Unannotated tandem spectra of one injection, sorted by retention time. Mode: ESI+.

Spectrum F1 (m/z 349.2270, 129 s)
91.0581:61; 105.0740:49; 115.0600:39; 117.0759:46; 128.0667:51; 129.0736:87; 131.0897:36; 141.0754:86; 153.0762:47; 154.0824:45
155.0916:94; 165.0762:56; 166.0835:48; 167.0913:100; 168.0973:47; 169.1074:54; 181.1074:46; 183.1229:42

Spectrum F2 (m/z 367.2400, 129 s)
79.0572:26; 91.0589:100; 103.0588:24; 105.0741:83; 115.0584:36; 117.0746:48; 128.0662:44; 129.0735:68; 131.0911:54; 141.0748:41
142.0818:26; 143.0915:34; 145.1069:32; 153.0758:28; 155.0910:35; 167.0899:52; 169.1077:29; 181.1091:31

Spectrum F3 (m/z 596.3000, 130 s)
105.0750:2; 112.0417:2; 119.0912:3; 136.1193:2; 141.0227:4; 143.0897:2; 145.1017:2; 155.0910:2; 182.1205:5; 212.0605:50
213.0618:2; 213.0897:2; 225.1342:2; 241.0910:2; 363.2033:8; 407.2306:100; 408.2343:23; 409.2334:2

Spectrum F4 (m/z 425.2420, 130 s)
81.0752:13; 91.0601:16; 117.0777:13; 128.0596:14; 136.1149:8; 144.0474:8; 149.0625:9; 163.0431:7; 164.1155:10; 167.0845:7
167.9857:7; 246.1282:16; 259.1093:56; 304.0018:7; 305.0257:8; 347.8243:14; 407.2371:25; 425.2444:100

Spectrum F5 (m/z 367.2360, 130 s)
79.0582:22; 91.0587:100; 93.0747:22; 105.0740:72; 115.0587:33; 117.0745:42; 128.0670:35; 129.0738:79; 131.0903:39; 141.0747:36
143.0900:31; 145.1061:24; 155.0903:47; 157.1066:22; 165.0751:34; 167.0900:45; 169.1058:30; 181.1067:32

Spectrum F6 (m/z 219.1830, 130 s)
79.0585:29; 91.0581:83; 93.0750:30; 105.0758:100; 115.0595:22; 117.0753:27; 119.0902:52; 121.1059:43; 128.0663:29; 129.0766:30
131.0924:34; 133.1062:71; 141.0739:18; 145.1069:48; 161.1000:20; 161.1396:27; 203.1497:92; 219.1835:29

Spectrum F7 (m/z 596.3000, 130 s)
91.0577:2; 105.0735:2; 112.0430:2; 119.0909:2; 135.0481:2; 136.1182:3; 141.0192:2; 145.1028:2; 164.1125:2; 182.1244:4
212.0604:49; 213.0640:3; 217.1261:3; 241.0911:2; 363.2023:7; 364.2137:3; 407.2308:100; 408.2333:25

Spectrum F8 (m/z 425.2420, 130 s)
70.0714:16; 79.0682:15; 88.0376:10; 107.0678:19; 125.1009:20; 130.0626:11; 130.0760:14; 154.0783:11; 155.0944:10; 168.0000:12
194.0046:12; 259.1019:47; 260.1156:15; 304.0117:11; 305.0869:15; 313.1852:14; 347.8352:13; 425.2419:100

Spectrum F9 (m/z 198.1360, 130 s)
91.0588:100; 92.0591:8; 105.0728:6; 115.0600:17; 126.0329:5; 127.0623:5; 128.0681:16; 129.0736:15; 134.8955:6; 138.9477:11
138.9600:18; 141.0789:12; 153.0740:13; 154.0704:6; 154.0840:8; 156.9666:11; 166.0766:6; 168.1010:6

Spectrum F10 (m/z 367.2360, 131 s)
91.0583:100; 105.0746:61; 115.0583:33; 117.0739:53; 128.0669:37; 129.0744:59; 131.0906:46; 141.0752:40; 142.0821:24; 143.0914:33
145.1063:29; 153.0755:32; 155.0904:46; 165.0775:29; 167.0918:52; 169.1049:32; 179.0903:27; 181.1076:30

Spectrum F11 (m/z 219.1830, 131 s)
91.0593:19; 105.0746:54; 107.0922:18; 115.0590:18; 117.0757:28; 119.0912:60; 121.1053:29; 128.0692:41; 129.0764:23; 130.0812:17
131.0919:26; 133.1067:82; 145.1065:47; 155.0914:30; 173.1033:28; 187.1195:22; 203.1500:100; 219.1817:37

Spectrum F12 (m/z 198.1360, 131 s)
65.0428:6; 72.9416:4; 89.9423:5; 91.0573:100; 92.0641:4; 95.0870:4; 106.0364:5; 115.0564:10; 128.0698:16; 129.0732:5
138.9553:22; 141.0758:15; 142.0913:5; 144.0874:5; 153.0767:14; 155.0904:12; 165.0771:6; 167.0951:5

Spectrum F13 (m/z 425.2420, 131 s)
91.0596:13; 95.0861:13; 105.0748:17; 106.0553:14; 117.0704:13; 135.0842:12; 141.9847:9; 154.0821:19; 163.0788:18; 174.0820:10
249.0239:13; 257.1341:12; 259.0986:45; 260.1115:10; 305.0826:17; 324.3305:10; 337.1310:10; 425.2419:100

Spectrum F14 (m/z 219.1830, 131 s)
79.0579:43; 91.0578:74; 93.0764:22; 105.0745:100; 115.0589:32; 117.0751:37; 119.0904:57; 121.1077:22; 129.0753:26; 131.0893:56
133.1069:88; 143.0881:22; 145.0694:24; 145.1085:48; 161.1405:33; 173.1021:23; 203.1493:99; 219.1833:25

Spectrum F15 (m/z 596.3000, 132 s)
91.0570:7; 105.0750:5; 109.0710:6; 119.0895:5; 129.0760:5; 135.0506:6; 136.1183:5; 145.1061:5; 155.0900:4; 164.1138:4
181.1057:4; 182.1237:13; 183.1227:6; 212.0601:44; 239.1511:5; 363.2042:12; 407.2316:100; 408.2356:21

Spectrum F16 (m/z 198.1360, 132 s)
69.0024:8; 72.9398:7; 77.0460:7; 91.0581:100; 116.0593:8; 122.9407:9; 127.0607:9; 128.0678:21; 129.0636:10; 138.9571:11
141.0752:20; 142.0806:13; 150.8506:9; 153.0711:14; 154.0758:14; 165.0744:21; 166.0664:17; 169.1062:8

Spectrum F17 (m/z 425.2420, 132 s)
93.0766:11; 95.0904:9; 102.0512:11; 105.0762:9; 130.0725:11; 131.0904:8; 141.0763:10; 143.0919:10; 157.0969:19; 173.0904:11
181.0001:12; 203.1150:10; 259.1017:29; 260.1035:19; 285.1112:9; 305.0752:10; 407.2362:18; 425.2393:100

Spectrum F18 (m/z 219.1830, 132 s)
91.0593:45; 105.0735:59; 115.0605:19; 116.0651:27; 119.0907:46; 121.1062:28; 128.0642:21; 129.0756:27; 133.1062:22; 134.1117:17
142.0856:16; 145.1121:16; 147.1218:19; 161.1364:20; 165.0781:27; 203.0943:20; 203.1518:100; 219.1838:36

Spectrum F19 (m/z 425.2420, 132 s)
79.0576:7; 93.0725:10; 95.0933:8; 129.0746:9; 131.0895:18; 143.0901:7; 189.1069:10; 210.0020:8; 213.0893:10; 237.0232:8
245.1223:12; 246.1261:13; 259.0964:44; 305.0777:11; 345.1405:23; 350.8233:12; 407.2188:8; 425.2414:100

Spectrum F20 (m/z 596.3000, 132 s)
105.0751:11; 109.0691:8; 119.0896:11; 134.1000:7; 135.0472:10; 136.1174:16; 143.0914:8; 145.1078:11; 164.1120:7; 169.1096:8
182.1219:24; 197.1367:11; 207.1249:7; 212.0599:54; 239.1508:13; 363.2045:9; 407.2303:100; 408.2352:20

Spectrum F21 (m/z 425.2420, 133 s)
91.0541:9; 131.0881:9; 146.0548:8; 149.0604:9; 177.0588:6; 183.1188:11; 184.1117:6; 222.1428:6; 241.0842:7; 245.1241:7
246.1366:9; 249.0200:7; 259.1037:62; 260.1069:7; 305.0837:11; 347.8315:7; 407.2402:20; 425.2394:100

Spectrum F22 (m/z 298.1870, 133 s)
84.0485:100; 86.0979:23; 91.0591:63; 92.0671:33; 93.0770:26; 95.0600:24; 96.9481:21; 105.0767:26; 108.0852:20; 117.0710:23
128.0664:38; 129.0746:47; 130.0552:33; 141.0742:27; 166.0815:21; 195.0616:22; 196.0860:23; 240.0937:20

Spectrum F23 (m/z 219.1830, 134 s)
77.0397:44; 91.0577:40; 93.0714:62; 94.0675:37; 115.0630:30; 128.0689:39; 139.0609:40; 153.0728:37; 165.0692:40; 166.1616:42
178.0824:100; 179.0902:41; 189.0764:54; 190.0855:53; 191.0925:30; 202.0792:31; 203.0974:49; 203.1481:44

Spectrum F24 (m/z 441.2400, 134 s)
86.1000:16; 123.0832:13; 125.0360:16; 128.0500:9; 154.0670:13; 169.0828:100; 170.0877:37; 179.0758:14; 181.1036:12; 183.0967:15
210.1234:15; 217.1205:14; 220.1205:12; 263.0024:15; 271.1974:10; 275.1020:9; 298.1847:26; 441.2347:92

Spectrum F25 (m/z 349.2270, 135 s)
91.0585:52; 105.0742:37; 115.0591:36; 117.0743:37; 128.0666:56; 129.0748:87; 141.0751:84; 143.0899:38; 153.0755:45; 154.0833:34
155.0909:81; 165.0752:60; 166.0821:43; 167.0909:100; 169.1060:52; 179.0918:46; 181.1073:76; 195.1234:37

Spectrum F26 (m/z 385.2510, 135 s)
81.0732:26; 91.0582:70; 97.1048:34; 105.0734:35; 115.0585:40; 117.0745:75; 128.0667:41; 129.0742:100; 131.0902:75; 141.0742:32
143.0907:29; 145.1062:17; 153.0760:20; 155.0908:37; 157.1058:24; 165.0754:19; 167.0907:33; 169.1062:19

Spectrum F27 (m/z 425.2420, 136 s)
91.0592:2; 129.0743:3; 143.0891:2; 149.0630:6; 167.0898:2; 217.1206:2; 232.1129:2; 245.1229:8; 246.1306:4; 259.1032:50
259.1436:2; 260.1061:6; 313.1884:5; 314.1873:2; 389.2183:2; 407.2290:12; 408.2318:2; 425.2416:100

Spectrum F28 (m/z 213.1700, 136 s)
79.0611:9; 91.0572:30; 105.0728:10; 115.0593:39; 117.0732:20; 127.0592:16; 128.0672:100; 129.0740:62; 130.0846:15; 141.0774:20
142.0839:16; 143.0875:29; 152.0663:12; 154.0836:9; 155.0905:16; 169.1089:13; 189.0739:10; 202.0829:23

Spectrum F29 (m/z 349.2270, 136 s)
91.0585:62; 105.0741:37; 115.0586:35; 117.0744:32; 128.0666:56; 129.0746:85; 141.0751:80; 153.0753:54; 154.0823:33; 155.0904:89
165.0751:62; 166.0823:40; 167.0912:100; 169.1061:46; 179.0911:42; 181.1074:72; 195.1236:36; 209.1398:35

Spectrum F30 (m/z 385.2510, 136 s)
81.0737:21; 91.0583:62; 97.1055:40; 105.0739:35; 115.0591:32; 117.0743:70; 128.0667:37; 129.0745:100; 131.0904:69; 141.0751:29
143.0905:31; 145.1064:18; 155.0907:29; 157.1070:22; 165.0762:16; 167.0910:28; 169.1057:15; 181.1064:16
